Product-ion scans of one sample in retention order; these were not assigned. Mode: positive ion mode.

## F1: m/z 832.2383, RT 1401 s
> 355.0702 [1000]
> 357.0656 [789]
> 341.2980 [593]
> 415.0366 [456]
> 356.0651 [453]
> 832.2350 [450]
> 207.0294 [437]
> 579.1178 [370]
> 358.0599 [351]
> 282.0489 [325]
> 629.4484 [312]
> 416.0364 [296]
> 443.3312 [282]
> 222.0839 [270]
> 625.0365 [248]
> 221.0828 [242]
> 429.0871 [215]
> 281.0494 [214]
> 356.3799 [185]
> 503.1039 [169]
> 151.1441 [167]
> 632.5017 [155]

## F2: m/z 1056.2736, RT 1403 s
> 355.0696 [1000]
> 73.0469 [303]
> 281.0489 [264]
> 429.0879 [230]
> 341.0189 [223]
> 356.0738 [217]
> 371.1007 [209]
> 224.0602 [136]
> 297.0793 [124]
> 295.6895 [123]
> 357.0712 [114]
> 445.5075 [112]
> 773.6022 [106]
> 239.0747 [99]
> 342.0173 [94]
> 266.9960 [92]
> 311.0919 [82]
> 159.1369 [80]
> 372.1003 [76]
> 430.0913 [69]
> 237.0788 [67]
> 233.1430 [60]

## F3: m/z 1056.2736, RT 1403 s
> 73.0473 [1000]
> 266.9977 [641]
> 355.0681 [407]
> 341.0180 [398]
> 237.0800 [224]
> 223.0617 [215]
> 324.9821 [191]
> 356.0731 [184]
> 268.9940 [138]
> 281.0516 [136]
> 326.9628 [129]
> 79.0532 [125]
> 133.0828 [122]
> 118.9899 [120]
> 339.0356 [106]
> 127.1103 [104]
> 282.0518 [102]
> 74.0498 [100]
> 102.0792 [98]
> 224.0628 [98]
> 343.0203 [89]
> 439.3394 [86]

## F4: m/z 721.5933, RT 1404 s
> 721.5911 [1000]
> 438.3253 [425]
> 391.2960 [332]
> 426.3613 [289]
> 677.4713 [237]
> 502.0968 [127]
> 584.2382 [123]
> 531.3816 [107]
> 414.3440 [90]
> 397.2711 [85]
> 704.6448 [51]
> 368.1778 [19]

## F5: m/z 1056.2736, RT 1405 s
> 73.0470 [1000]
> 355.0682 [411]
> 267.0001 [411]
> 281.0517 [319]
> 147.0638 [213]
> 356.0717 [200]
> 223.0621 [162]
> 203.1769 [151]
> 207.0312 [115]
> 341.0194 [114]
> 282.0522 [106]
> 267.9986 [85]
> 148.0654 [75]
> 238.0783 [74]
> 123.0897 [64]
> 265.2738 [51]
> 237.0786 [45]
> 282.1740 [40]
> 342.0201 [39]
> 342.2098 [30]
> 222.0874 [23]

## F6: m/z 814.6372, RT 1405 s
> 468.3852 [1000]
> 814.6263 [696]
> 199.1299 [684]
> 355.0637 [656]
> 89.0583 [478]
> 780.6262 [463]
> 467.3740 [458]
> 399.2357 [446]
> 281.0383 [408]
> 400.2276 [395]
> 358.0615 [313]
> 545.4597 [264]
> 574.6163 [195]
> 573.4894 [183]
> 384.2456 [166]
> 638.4675 [164]
> 383.2739 [151]
> 516.4285 [149]
> 637.4658 [146]
> 501.3931 [126]
> 585.4831 [112]
> 768.4503 [93]

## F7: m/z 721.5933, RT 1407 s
> 721.5914 [1000]
> 85.0998 [192]
> 397.2712 [176]
> 355.0645 [133]
> 421.1981 [127]
> 678.4923 [84]
> 383.1992 [78]
> 497.1225 [67]
> 281.1000 [66]
> 593.2764 [55]
> 353.1862 [52]
> 693.4732 [52]

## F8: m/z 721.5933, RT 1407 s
> 721.5924 [1000]
> 437.3236 [845]
> 501.2899 [344]
> 605.5021 [334]
> 416.3484 [231]
> 71.0872 [223]
> 59.0612 [214]
> 324.9853 [183]
> 310.3065 [144]
> 302.1820 [111]
> 537.3018 [106]
> 121.1024 [92]
> 57.0351 [85]
> 705.5406 [55]
> 380.2118 [53]
> 264.2615 [41]

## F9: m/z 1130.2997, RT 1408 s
> 266.9992 [1000]
> 355.0695 [953]
> 73.0470 [588]
> 281.0520 [524]
> 237.0774 [379]
> 341.0162 [366]
> 282.0502 [289]
> 356.0702 [278]
> 147.0639 [232]
> 357.0679 [192]
> 224.0610 [176]
> 148.0631 [166]
> 207.0332 [156]
> 326.9650 [152]
> 343.0124 [145]
> 342.0177 [140]
> 222.0881 [127]
> 208.0303 [126]
> 209.0243 [119]
> 107.0869 [101]
> 615.5755 [100]
> 327.9712 [96]

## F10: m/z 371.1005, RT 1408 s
> 73.0471 [1000]
> 281.0531 [418]
> 344.1334 [404]
> 211.1524 [322]
> 356.0690 [321]
> 268.9915 [276]
> 266.9984 [225]
> 129.0522 [191]
> 181.0946 [161]
> 355.0628 [150]
> 357.0627 [50]
> 354.2862 [39]

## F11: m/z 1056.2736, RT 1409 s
> 73.0459 [1000]
> 341.0169 [876]
> 266.9979 [732]
> 355.0701 [586]
> 281.0504 [541]
> 282.0490 [461]
> 342.0177 [362]
> 341.2491 [262]
> 147.0626 [256]
> 637.2914 [175]
> 253.2476 [149]
> 237.0766 [146]
> 324.9894 [142]
> 356.0658 [138]
> 503.1118 [134]
> 207.0336 [133]
> 283.0515 [120]
> 336.2253 [113]
> 221.0843 [106]
> 264.2676 [102]
> 415.0403 [78]
> 358.0626 [76]

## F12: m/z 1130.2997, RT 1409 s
> 355.0698 [1000]
> 357.0663 [265]
> 356.0697 [226]
> 281.0497 [196]
> 371.1001 [175]
> 429.0886 [174]
> 372.1000 [137]
> 431.0844 [132]
> 445.1169 [107]
> 780.5397 [96]
> 147.0625 [93]
> 430.0874 [91]
> 73.0474 [83]
> 342.0184 [70]
> 447.1147 [65]
> 341.0165 [64]
> 221.0850 [64]
> 266.9997 [56]
> 415.0374 [52]
> 149.0410 [51]
> 564.0722 [46]
> 207.0300 [45]

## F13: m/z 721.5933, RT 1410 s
> 721.5992 [1000]
> 677.4722 [253]
> 718.9340 [238]
> 575.5017 [171]
> 329.2036 [149]
> 398.2763 [142]
> 659.5722 [127]
> 233.1797 [111]
> 521.4558 [109]
> 648.4904 [91]
> 296.3402 [75]
> 493.3487 [60]
> 687.6014 [29]
> 704.6917 [23]
> 684.0069 [22]

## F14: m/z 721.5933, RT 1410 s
> 721.5902 [1000]
> 125.0932 [677]
> 286.2251 [627]
> 437.3252 [377]
> 367.1808 [375]
> 397.2718 [363]
> 71.0883 [244]
> 427.3486 [229]
> 240.0926 [211]
> 395.2154 [196]
> 438.3709 [189]
> 566.5341 [188]
> 428.3849 [187]
> 241.2731 [180]
> 109.0991 [175]
> 541.3611 [164]
> 73.0468 [117]
> 465.2604 [53]

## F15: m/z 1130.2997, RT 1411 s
> 73.0468 [1000]
> 355.0702 [406]
> 281.0503 [362]
> 266.9978 [271]
> 341.0173 [249]
> 356.0713 [184]
> 267.9964 [151]
> 207.0316 [140]
> 74.0502 [128]
> 208.0307 [127]
> 237.0787 [98]
> 342.0173 [92]
> 223.0613 [85]
> 343.0146 [83]
> 191.0011 [81]
> 147.0647 [75]
> 357.0690 [73]
> 282.0508 [72]
> 148.0631 [71]
> 429.0879 [62]
> 268.9822 [59]
> 131.0309 [54]

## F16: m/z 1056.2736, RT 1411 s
> 266.9981 [1000]
> 73.0462 [869]
> 237.0794 [753]
> 355.0725 [738]
> 281.0496 [493]
> 343.0152 [458]
> 356.0692 [445]
> 341.0159 [380]
> 167.0686 [360]
> 147.0637 [321]
> 283.0454 [277]
> 282.0534 [243]
> 268.9944 [238]
> 148.0674 [198]
> 74.0491 [190]
> 97.0998 [145]
> 221.0856 [142]
> 787.6129 [137]
> 223.0682 [119]
> 267.9975 [119]
> 133.0155 [115]
> 357.0653 [111]

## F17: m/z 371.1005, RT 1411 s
> 73.0463 [1000]
> 133.0128 [603]
> 250.9695 [524]
> 208.1099 [388]
> 177.0728 [323]
> 74.0457 [267]
> 58.0233 [248]
> 328.2064 [176]
> 189.0701 [172]
> 72.0458 [164]
> 101.0597 [153]
> 316.1903 [119]
> 263.1780 [107]
> 281.0490 [106]
> 327.2129 [105]
> 301.1859 [70]
> 250.9990 [53]
> 269.1940 [44]
> 268.0136 [37]

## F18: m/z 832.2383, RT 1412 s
> 355.0679 [1000]
> 281.0521 [907]
> 149.0668 [514]
> 223.0776 [495]
> 116.0446 [490]
> 282.0487 [437]
> 356.0720 [336]
> 73.0452 [330]
> 189.1613 [321]
> 326.9611 [307]
> 207.0305 [278]
> 357.0627 [247]
> 429.0870 [211]
> 343.0132 [177]
> 416.0423 [149]
> 221.0839 [146]
> 400.9784 [141]
> 503.2545 [120]
> 342.2930 [115]
> 357.2273 [83]
> 239.2371 [79]
> 788.8037 [59]

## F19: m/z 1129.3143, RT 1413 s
> 355.0695 [1000]
> 281.0502 [398]
> 371.1002 [370]
> 429.0891 [329]
> 341.0154 [286]
> 356.0719 [158]
> 430.0878 [145]
> 73.0474 [134]
> 147.0647 [130]
> 445.1151 [123]
> 115.0738 [114]
> 372.0981 [112]
> 343.0154 [110]
> 342.0230 [105]
> 223.0677 [95]
> 266.0191 [95]
> 415.0295 [93]
> 357.0735 [83]
> 237.0506 [80]
> 226.9492 [65]
> 282.0532 [57]
> 296.0993 [52]

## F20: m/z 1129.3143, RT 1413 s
> 73.0465 [1000]
> 341.0161 [900]
> 355.0715 [678]
> 281.0510 [456]
> 147.0641 [368]
> 266.9973 [209]
> 207.0289 [194]
> 356.0695 [158]
> 221.0843 [151]
> 342.0196 [151]
> 268.0008 [129]
> 326.9729 [128]
> 431.0843 [124]
> 343.0196 [123]
> 357.0757 [116]
> 237.0797 [95]
> 327.9644 [86]
> 265.0190 [83]
> 475.9993 [82]
> 282.0504 [75]
> 429.0856 [70]
> 74.0516 [68]

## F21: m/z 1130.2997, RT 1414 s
> 355.0700 [1000]
> 341.0188 [524]
> 429.0881 [496]
> 356.0695 [451]
> 371.1025 [426]
> 281.0490 [293]
> 297.0818 [248]
> 430.0915 [225]
> 282.0519 [222]
> 357.0642 [210]
> 431.0812 [152]
> 373.0986 [141]
> 221.0862 [131]
> 74.0509 [120]
> 73.0447 [115]
> 55.0179 [107]
> 504.1046 [99]
> 268.0033 [97]
> 505.1046 [92]
> 147.0666 [89]
> 359.0672 [86]
> 237.0756 [66]

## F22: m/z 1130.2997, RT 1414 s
> 73.0464 [1000]
> 355.0684 [865]
> 281.0525 [654]
> 341.0162 [653]
> 267.0001 [588]
> 342.0181 [487]
> 343.0191 [439]
> 147.0635 [261]
> 109.1003 [239]
> 356.0689 [230]
> 282.0479 [225]
> 135.0804 [222]
> 221.0830 [191]
> 283.0453 [149]
> 311.0998 [148]
> 268.9985 [145]
> 207.0330 [118]
> 223.0882 [113]
> 357.0625 [112]
> 148.0678 [107]
> 416.0350 [100]
> 460.9540 [95]

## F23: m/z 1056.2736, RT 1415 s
> 355.0685 [1000]
> 281.0507 [548]
> 371.1001 [503]
> 341.0193 [343]
> 73.0459 [321]
> 429.0855 [307]
> 431.0879 [258]
> 356.0676 [241]
> 223.0617 [226]
> 237.0809 [208]
> 357.0715 [172]
> 430.0913 [169]
> 326.9615 [158]
> 133.0842 [147]
> 503.1022 [130]
> 222.0874 [115]
> 445.1193 [101]
> 209.1749 [100]
> 147.0661 [100]
> 101.0569 [99]
> 397.2601 [94]
> 259.9177 [94]

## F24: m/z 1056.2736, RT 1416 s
> 266.9973 [1000]
> 73.0465 [878]
> 355.0687 [395]
> 237.0772 [377]
> 147.0660 [290]
> 75.0421 [265]
> 341.0150 [245]
> 281.0536 [236]
> 356.0701 [176]
> 328.9559 [148]
> 207.0324 [141]
> 342.0146 [141]
> 159.1166 [133]
> 223.0622 [131]
> 224.0657 [126]
> 208.0345 [116]
> 191.0007 [95]
> 178.0610 [91]
> 355.1805 [90]
> 326.9655 [79]
> 417.0294 [78]
> 282.0520 [73]

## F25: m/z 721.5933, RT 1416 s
> 721.5926 [1000]
> 707.4625 [338]
> 407.2313 [243]
> 143.1053 [181]
> 397.2647 [145]
> 360.2545 [144]
> 577.5492 [140]
> 703.4764 [130]
> 678.4772 [119]
> 351.2682 [97]
> 704.6918 [93]
> 528.4136 [63]
> 536.2987 [44]
> 479.3630 [33]

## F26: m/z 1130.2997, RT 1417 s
> 355.0690 [1000]
> 429.0869 [531]
> 371.0974 [377]
> 281.0505 [358]
> 430.0863 [337]
> 297.0776 [274]
> 73.0473 [250]
> 341.0172 [216]
> 357.0654 [206]
> 147.0655 [183]
> 97.1000 [182]
> 445.1154 [170]
> 356.0704 [165]
> 223.0633 [160]
> 283.0504 [150]
> 266.9987 [146]
> 372.1050 [138]
> 74.0472 [129]
> 237.0771 [103]
> 503.1003 [95]
> 417.0363 [92]
> 373.0915 [88]

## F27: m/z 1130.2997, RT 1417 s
> 73.0466 [1000]
> 281.0504 [700]
> 355.0706 [690]
> 341.0157 [665]
> 266.9994 [404]
> 356.0685 [295]
> 268.0016 [249]
> 342.0151 [182]
> 147.0650 [157]
> 343.0110 [157]
> 237.0768 [118]
> 268.9992 [112]
> 223.0665 [111]
> 222.0820 [110]
> 148.0671 [96]
> 74.0490 [96]
> 207.0323 [94]
> 357.0697 [92]
> 282.0528 [88]
> 225.0602 [80]
> 227.0392 [74]
> 64.9789 [68]

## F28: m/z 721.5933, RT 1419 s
> 721.5935 [1000]
> 397.2728 [507]
> 370.0690 [440]
> 342.2455 [423]
> 59.0586 [418]
> 551.5480 [354]
> 299.2983 [347]
> 243.9412 [300]
> 383.3144 [298]
> 707.5546 [288]
> 455.3881 [278]
> 677.4518 [172]
> 283.2660 [75]
> 243.9581 [71]

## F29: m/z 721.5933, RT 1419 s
> 721.5931 [1000]
> 155.1394 [429]
> 87.0444 [395]
> 343.1118 [265]
> 407.2372 [241]
> 109.0989 [222]
> 95.0828 [219]
> 454.3491 [207]
> 261.1831 [203]
> 397.2780 [158]
> 400.9784 [125]
> 341.3037 [119]
> 438.3283 [108]
> 487.8991 [101]
> 326.9683 [59]

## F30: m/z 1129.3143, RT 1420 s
> 355.0703 [1000]
> 429.0880 [595]
> 356.0701 [511]
> 341.0179 [500]
> 371.0988 [493]
> 281.0505 [359]
> 445.1194 [286]
> 357.0638 [226]
> 74.0452 [154]
> 221.0838 [153]
> 430.0870 [150]
> 373.0956 [133]
> 73.0478 [127]
> 299.0806 [127]
> 372.1018 [121]
> 282.0504 [115]
> 238.0824 [97]
> 446.1156 [80]
> 147.0665 [76]
> 343.0199 [72]
> 503.1073 [66]
> 266.9978 [63]

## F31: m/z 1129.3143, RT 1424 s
> 355.0683 [1000]
> 371.1007 [369]
> 356.0694 [368]
> 429.0885 [330]
> 430.0869 [248]
> 281.0513 [194]
> 341.0172 [183]
> 283.0453 [132]
> 342.0175 [116]
> 282.0550 [116]
> 416.0374 [115]
> 372.1002 [114]
> 237.0812 [108]
> 149.0625 [104]
> 431.0909 [96]
> 550.0205 [91]
> 73.0467 [84]
> 445.1174 [83]
> 222.0826 [81]
> 224.0652 [77]
> 59.0481 [65]
> 298.0785 [56]

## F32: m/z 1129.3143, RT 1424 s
> 73.0466 [1000]
> 266.9980 [856]
> 341.0172 [827]
> 355.0707 [748]
> 356.0675 [419]
> 281.0519 [410]
> 267.9991 [358]
> 342.0204 [305]
> 209.0328 [236]
> 223.0635 [232]
> 343.0132 [228]
> 283.0491 [205]
> 74.0462 [203]
> 207.0304 [199]
> 221.0845 [158]
> 326.9683 [153]
> 87.0814 [146]
> 237.0774 [142]
> 415.0405 [126]
> 429.0826 [122]
> 400.9854 [102]
> 242.2849 [92]

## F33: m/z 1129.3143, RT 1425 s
> 355.0703 [1000]
> 371.1001 [914]
> 341.0161 [659]
> 429.0888 [473]
> 281.0494 [422]
> 372.0982 [316]
> 356.0720 [271]
> 430.0883 [255]
> 357.0694 [235]
> 223.0594 [202]
> 343.0110 [185]
> 415.0356 [160]
> 297.0819 [143]
> 237.0777 [136]
> 400.9797 [135]
> 263.2353 [129]
> 208.0295 [104]
> 445.1210 [100]
> 267.9978 [100]
> 373.1046 [96]
> 148.0685 [85]
> 431.0796 [80]

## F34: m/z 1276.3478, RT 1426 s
> 429.0888 [1000]
> 355.0684 [763]
> 221.0847 [659]
> 281.0503 [516]
> 503.1082 [504]
> 73.0445 [439]
> 356.0741 [411]
> 295.1031 [409]
> 282.0474 [294]
> 222.0836 [255]
> 147.0669 [227]
> 208.0333 [189]
> 343.0251 [167]
> 430.0995 [167]
> 581.4286 [143]
> 565.0712 [135]
> 286.1909 [134]
> 422.3617 [119]
> 342.0173 [118]
> 504.1178 [108]
> 284.0515 [97]
> 475.9923 [97]

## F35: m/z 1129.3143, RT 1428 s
> 355.0699 [1000]
> 371.1017 [542]
> 429.0897 [468]
> 356.0700 [390]
> 431.0849 [353]
> 372.1019 [336]
> 430.0892 [314]
> 147.0631 [292]
> 342.0182 [281]
> 237.0802 [196]
> 281.0511 [187]
> 207.0311 [177]
> 283.0495 [167]
> 445.1177 [136]
> 503.1061 [110]
> 297.0768 [109]
> 358.0663 [86]
> 504.1033 [85]
> 474.9958 [73]
> 148.0628 [71]
> 73.0461 [69]
> 416.0364 [62]

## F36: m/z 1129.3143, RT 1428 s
> 73.0470 [1000]
> 355.0707 [584]
> 281.0505 [437]
> 266.9990 [426]
> 341.0182 [417]
> 147.0649 [349]
> 237.0777 [208]
> 207.0337 [198]
> 356.0682 [136]
> 282.0533 [112]
> 326.9665 [89]
> 400.9749 [80]
> 343.0171 [63]
> 342.0119 [61]
> 413.0576 [54]
> 283.0490 [52]
> 267.9973 [51]
> 357.0685 [50]
> 221.0829 [49]
> 429.0848 [43]
> 416.0309 [42]
> 208.0296 [39]

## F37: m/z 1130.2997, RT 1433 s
> 355.0686 [1000]
> 371.1005 [781]
> 429.0872 [477]
> 430.0868 [352]
> 281.0502 [344]
> 342.0212 [329]
> 341.0162 [281]
> 147.0633 [279]
> 431.0863 [269]
> 282.0516 [254]
> 446.1198 [229]
> 266.9979 [205]
> 356.0670 [194]
> 372.0942 [192]
> 506.1132 [189]
> 117.0900 [188]
> 239.0765 [177]
> 357.0681 [173]
> 221.0824 [169]
> 311.0943 [139]
> 445.1169 [138]
> 325.0919 [125]

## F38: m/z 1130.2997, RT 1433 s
> 355.0695 [1000]
> 73.0474 [846]
> 341.0164 [622]
> 281.0523 [544]
> 267.0000 [413]
> 237.0763 [302]
> 147.0661 [256]
> 342.0177 [235]
> 357.0691 [219]
> 343.0141 [190]
> 223.0638 [168]
> 356.0749 [168]
> 222.0835 [146]
> 267.9968 [142]
> 178.1282 [141]
> 282.0544 [130]
> 415.0359 [114]
> 144.1064 [94]
> 417.0352 [93]
> 148.0669 [89]
> 358.0632 [76]
> 71.0859 [74]

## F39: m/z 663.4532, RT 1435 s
> 71.0835 [1000]
> 607.3868 [844]
> 59.0609 [814]
> 663.4440 [796]
> 551.3289 [670]
> 629.5314 [484]
> 597.5540 [458]
> 495.2715 [452]
> 608.3985 [445]
> 421.4049 [324]
> 609.3907 [271]
> 496.2631 [249]
> 646.5895 [235]
> 610.0003 [160]
> 609.4168 [76]
> 429.0940 [56]
> 495.8911 [38]
> 221.1924 [30]

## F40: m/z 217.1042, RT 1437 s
> 141.0681 [1000]
> 93.0677 [697]
> 127.0530 [684]
> 202.0756 [399]
> 174.0478 [391]
> 172.0637 [302]
> 156.0958 [38]

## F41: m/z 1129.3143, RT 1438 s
> 355.0689 [1000]
> 341.0160 [500]
> 371.0989 [495]
> 429.0875 [451]
> 357.0658 [422]
> 356.0734 [339]
> 343.0112 [321]
> 237.0780 [245]
> 238.0800 [200]
> 430.0851 [184]
> 445.1201 [136]
> 82.0718 [129]
> 281.0490 [109]
> 207.0317 [106]
> 358.0567 [102]
> 447.1131 [101]
> 223.0623 [94]
> 221.0848 [91]
> 504.1039 [87]
> 415.0305 [86]
> 73.0471 [84]
> 297.0832 [80]

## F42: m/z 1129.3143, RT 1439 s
> 73.0471 [1000]
> 266.9987 [494]
> 341.0184 [473]
> 281.0491 [421]
> 355.0713 [403]
> 147.0657 [313]
> 342.0172 [308]
> 356.0680 [207]
> 59.0482 [205]
> 221.0835 [186]
> 282.0502 [173]
> 223.0623 [158]
> 113.0609 [150]
> 415.0445 [127]
> 95.0830 [126]
> 207.0287 [109]
> 357.0718 [101]
> 255.1332 [93]
> 209.0271 [89]
> 326.9682 [87]
> 223.0773 [78]
> 239.0769 [74]

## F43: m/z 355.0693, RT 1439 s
> 73.0467 [1000]
> 249.1140 [199]
> 271.1325 [176]
> 252.9637 [171]
> 123.1155 [167]
> 74.0454 [138]
> 324.2652 [108]
> 253.1138 [108]
> 326.1503 [103]
> 89.0794 [101]
> 157.0999 [101]
> 307.1451 [99]
> 266.9981 [95]
> 117.0564 [89]
> 281.0841 [87]
> 250.9680 [86]
> 224.0388 [77]
> 314.1886 [74]
> 271.0745 [60]
> 272.1437 [57]
> 107.0857 [54]
> 240.1720 [41]

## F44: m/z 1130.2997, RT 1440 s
> 355.0700 [1000]
> 341.0172 [371]
> 429.0879 [364]
> 371.1008 [359]
> 281.0489 [233]
> 430.0895 [209]
> 237.0774 [148]
> 356.0683 [138]
> 282.0477 [134]
> 431.0881 [111]
> 207.0331 [109]
> 455.3109 [98]
> 446.1186 [95]
> 357.0720 [94]
> 221.0846 [94]
> 266.9977 [58]
> 416.0391 [58]
> 415.0413 [58]
> 298.0778 [54]
> 591.4864 [52]
> 342.0167 [51]
> 343.0116 [50]

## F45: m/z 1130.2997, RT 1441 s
> 355.0691 [1000]
> 445.1173 [962]
> 429.0862 [666]
> 373.1019 [547]
> 371.1013 [403]
> 1130.2939 [395]
> 447.1193 [271]
> 357.0715 [251]
> 593.1435 [251]
> 503.1051 [205]
> 372.1093 [180]
> 446.1194 [176]
> 375.9508 [162]
> 341.0152 [142]
> 505.1035 [141]
> 281.0548 [125]
> 358.0630 [121]
> 996.8217 [113]
> 430.0952 [99]
> 849.6946 [98]
> 359.0743 [94]
> 504.1133 [92]

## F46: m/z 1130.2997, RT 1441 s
> 73.0471 [1000]
> 355.0695 [748]
> 266.9990 [584]
> 341.0158 [461]
> 281.0493 [423]
> 147.0657 [372]
> 221.0841 [313]
> 237.0779 [258]
> 207.0331 [245]
> 255.2405 [221]
> 343.0201 [211]
> 356.0710 [202]
> 355.0062 [141]
> 74.0466 [114]
> 429.0804 [114]
> 328.9618 [102]
> 594.9290 [100]
> 342.0170 [97]
> 222.0823 [91]
> 357.0675 [87]
> 148.0672 [87]
> 238.0812 [85]

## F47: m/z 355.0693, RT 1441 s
> 73.0464 [1000]
> 266.9972 [485]
> 269.0016 [354]
> 355.0724 [349]
> 57.0702 [207]
> 325.0689 [195]
> 199.0614 [146]
> 323.3212 [142]
> 96.0883 [110]
> 342.2230 [108]
> 266.1100 [97]
> 299.1172 [96]
> 339.0793 [88]
> 294.1191 [80]
> 268.9784 [74]
> 223.8777 [71]
> 341.0149 [53]
> 279.0882 [45]
> 341.0920 [45]

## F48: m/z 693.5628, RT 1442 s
> 693.5611 [1000]
> 59.0604 [193]
> 151.1100 [152]
> 653.2914 [126]
> 110.1058 [69]
> 623.3592 [67]
> 553.2847 [61]
> 347.2684 [61]
> 569.3912 [54]
> 524.4830 [19]
> 438.3420 [13]

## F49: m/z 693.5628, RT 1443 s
> 693.5662 [1000]
> 59.0617 [324]
> 229.1958 [180]
> 85.0994 [179]
> 98.1027 [162]
> 483.2100 [135]
> 432.3051 [117]
> 343.1431 [91]
> 311.2924 [82]
> 423.1902 [73]

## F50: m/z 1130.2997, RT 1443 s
> 73.0471 [1000]
> 266.9986 [970]
> 355.0703 [536]
> 341.0171 [440]
> 237.0768 [365]
> 147.0659 [291]
> 281.0497 [186]
> 74.0459 [177]
> 221.0847 [176]
> 267.9944 [155]
> 123.1172 [146]
> 326.9653 [144]
> 357.0691 [131]
> 676.8582 [117]
> 265.0173 [101]
> 311.0940 [97]
> 475.0028 [94]
> 189.0148 [86]
> 626.0599 [54]
> 250.9697 [53]
> 282.0499 [52]
> 972.5549 [50]

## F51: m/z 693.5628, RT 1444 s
> 693.5611 [1000]
> 69.0439 [39]
> 261.2592 [35]
> 171.0622 [17]
> 397.2917 [10]

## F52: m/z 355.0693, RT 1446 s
> 73.0469 [1000]
> 266.9969 [911]
> 339.0748 [549]
> 316.0922 [414]
> 267.9984 [320]
> 297.2524 [200]
> 267.1359 [163]
> 271.0779 [149]
> 355.0729 [134]
> 312.1469 [72]
> 340.2090 [61]
> 282.1198 [61]
> 330.1807 [48]
> 269.0109 [40]

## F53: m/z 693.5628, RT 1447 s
> 693.5611 [1000]
> 266.1686 [59]
> 393.2943 [41]
> 231.2071 [30]
> 136.0212 [26]
> 471.1307 [11]
> 423.3118 [9]

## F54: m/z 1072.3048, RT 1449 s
> 371.1006 [1000]
> 445.1199 [632]
> 355.0694 [503]
> 503.1044 [356]
> 281.0508 [286]
> 373.0994 [256]
> 429.0870 [252]
> 430.0883 [248]
> 391.1096 [231]
> 431.0858 [214]
> 358.0630 [214]
> 372.0980 [198]
> 446.1173 [173]
> 221.0844 [166]
> 356.0720 [166]
> 359.0617 [158]
> 291.2292 [150]
> 504.0995 [144]
> 594.1639 [136]
> 1072.3126 [129]
> 295.0978 [122]
> 726.1716 [101]

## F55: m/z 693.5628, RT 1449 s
> 693.5636 [1000]
> 332.2254 [81]
> 296.2266 [60]
> 455.1700 [58]
> 616.6463 [56]
> 678.6104 [46]
> 303.2313 [38]
> 170.1184 [38]
> 281.2291 [32]
> 624.3655 [31]
> 423.9842 [20]
> 97.1028 [16]
> 425.3232 [14]
> 678.1130 [13]
> 623.3845 [11]

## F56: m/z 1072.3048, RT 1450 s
> 372.1004 [1000]
> 371.0998 [986]
> 1072.2998 [576]
> 355.0686 [559]
> 373.0984 [503]
> 503.1045 [426]
> 429.0829 [396]
> 221.0796 [395]
> 447.1122 [379]
> 358.0640 [344]
> 446.1247 [325]
> 504.1086 [293]
> 356.0688 [289]
> 281.0494 [281]
> 445.1208 [260]
> 621.4167 [237]
> 801.1996 [206]
> 430.0866 [183]
> 133.0877 [160]
> 520.1355 [150]
> 357.0719 [140]
> 1038.2740 [138]

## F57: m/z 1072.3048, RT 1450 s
> 355.0693 [1000]
> 429.0872 [720]
> 73.0470 [578]
> 281.0511 [570]
> 372.0988 [514]
> 341.0154 [450]
> 357.0675 [403]
> 430.0884 [345]
> 445.1182 [341]
> 371.1012 [333]
> 221.0806 [300]
> 356.0710 [276]
> 415.0372 [249]
> 431.0829 [230]
> 175.1331 [220]
> 147.0661 [176]
> 373.0980 [174]
> 446.1216 [166]
> 266.9987 [165]
> 297.0833 [163]
> 291.2180 [153]
> 224.0650 [136]

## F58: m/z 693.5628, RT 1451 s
> 693.5601 [1000]
> 553.2878 [77]
> 147.0665 [57]
> 467.3731 [44]
> 554.3178 [41]
> 555.3022 [30]
> 623.3670 [12]

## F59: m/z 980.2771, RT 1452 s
> 221.0834 [1000]
> 429.0851 [685]
> 281.0519 [649]
> 357.0660 [601]
> 355.0707 [589]
> 147.0657 [579]
> 282.0523 [423]
> 207.0293 [410]
> 416.0306 [355]
> 73.0474 [340]
> 283.0469 [316]
> 141.1632 [300]
> 223.0858 [285]
> 430.0908 [277]
> 342.0173 [265]
> 326.9616 [261]
> 296.1029 [248]
> 103.0752 [201]
> 431.0830 [195]
> 503.1077 [176]
> 209.0296 [171]
> 208.0278 [167]

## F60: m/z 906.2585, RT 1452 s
> 429.0884 [1000]
> 430.0895 [460]
> 355.0717 [443]
> 906.2516 [360]
> 281.0513 [307]
> 221.0853 [219]
> 504.0981 [175]
> 431.0829 [172]
> 147.0667 [130]
> 356.0778 [116]
> 320.2415 [84]
> 578.1144 [76]
> 207.0338 [62]
> 606.5585 [57]
> 704.4796 [55]
> 606.5999 [44]
> 342.0147 [44]
> 283.0500 [39]
> 295.1055 [36]
> 607.4900 [36]
> 890.5204 [33]
> 603.4443 [33]

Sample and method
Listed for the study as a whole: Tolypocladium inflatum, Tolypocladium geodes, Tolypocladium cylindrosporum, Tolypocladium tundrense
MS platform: 6545 Q-TOF LC/MS
Study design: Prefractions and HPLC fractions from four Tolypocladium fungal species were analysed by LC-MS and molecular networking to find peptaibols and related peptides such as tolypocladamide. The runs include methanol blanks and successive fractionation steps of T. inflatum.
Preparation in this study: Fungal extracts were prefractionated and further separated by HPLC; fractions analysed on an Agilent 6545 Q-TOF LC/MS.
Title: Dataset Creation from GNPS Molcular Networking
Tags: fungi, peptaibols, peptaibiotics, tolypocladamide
